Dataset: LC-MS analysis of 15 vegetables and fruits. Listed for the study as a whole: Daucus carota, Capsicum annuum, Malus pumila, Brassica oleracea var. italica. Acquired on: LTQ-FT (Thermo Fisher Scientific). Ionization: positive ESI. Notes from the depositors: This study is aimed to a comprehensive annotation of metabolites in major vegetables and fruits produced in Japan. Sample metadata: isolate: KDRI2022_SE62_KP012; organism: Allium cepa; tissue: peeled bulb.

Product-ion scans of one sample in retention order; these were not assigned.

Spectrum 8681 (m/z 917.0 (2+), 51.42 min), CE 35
strong (>30%): 483.5 592.2 631.0 681.1 961.4
medium (5-30%): 673.3

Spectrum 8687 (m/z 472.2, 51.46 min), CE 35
strong (>30%): 208.1 397.1
medium (5-30%): 162.0 265.1 369.2
weak (<5%): 144.0 229.3 230.0 233.1 247.1 248.1 277.1 331.0 353.4 377.1 454.3

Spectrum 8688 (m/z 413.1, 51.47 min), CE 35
strong (>30%): 219.0 234.9
medium (5-30%): 128.9 202.0 251.1 395.1
weak (<5%): 161.9 179.0 200.8 301.1 322.8 394.3

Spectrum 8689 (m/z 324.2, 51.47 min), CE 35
strong (>30%): 268.1
weak (<5%): 212.0 306.2

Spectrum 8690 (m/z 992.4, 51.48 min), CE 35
strong (>30%): 535.1 837.3 839.4 860.2 883.3 909.8 954.4 960.3
medium (5-30%): 647.1 798.0

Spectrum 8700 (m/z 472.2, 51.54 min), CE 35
strong (>30%): 208.1 397.1
medium (5-30%): 161.9 248.1 265.1 369.2
weak (<5%): 144.0 230.0 277.1 331.0 353.1 377.0 379.1 454.2

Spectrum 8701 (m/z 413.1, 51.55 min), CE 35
strong (>30%): 219.0 234.9
medium (5-30%): 129.0 202.0
weak (<5%): 160.9 162.0 179.0 201.0 251.0 323.2 394.3 395.3

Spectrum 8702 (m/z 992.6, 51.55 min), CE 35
strong (>30%): 763.3 830.3 877.7 895.8 911.6 959.9
medium (5-30%): 348.2 376.0 427.2 796.2 992.3

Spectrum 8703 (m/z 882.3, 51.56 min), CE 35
strong (>30%): 608.2 733.4 736.5 810.5 848.7 854.6
medium (5-30%): 317.1 458.3 541.7 630.1 656.2 668.1 807.0 848.1

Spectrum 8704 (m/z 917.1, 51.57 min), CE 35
strong (>30%): 745.6 888.2 899.0 899.7
medium (5-30%): 551.3 687.7 884.3

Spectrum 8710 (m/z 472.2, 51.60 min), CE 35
strong (>30%): 208.0 397.1
medium (5-30%): 161.9 265.0 369.2
weak (<5%): 144.0 229.9 233.1 247.1 248.0 277.1 331.1 377.2 379.2 454.1

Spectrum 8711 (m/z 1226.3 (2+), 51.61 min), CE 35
strong (>30%): 832.6 1008.9 1011.1 1030.7 1165.0 1246.5 1252.8 1335.7 1353.7 1376.8 1458.5 1549.6 1560.6 1639.0 1976.3
medium (5-30%): 378.2 565.4 802.7 985.4 1128.5 1198.4 1410.9 1524.6 1574.8 1608.7 1665.5 1705.7 1752.8
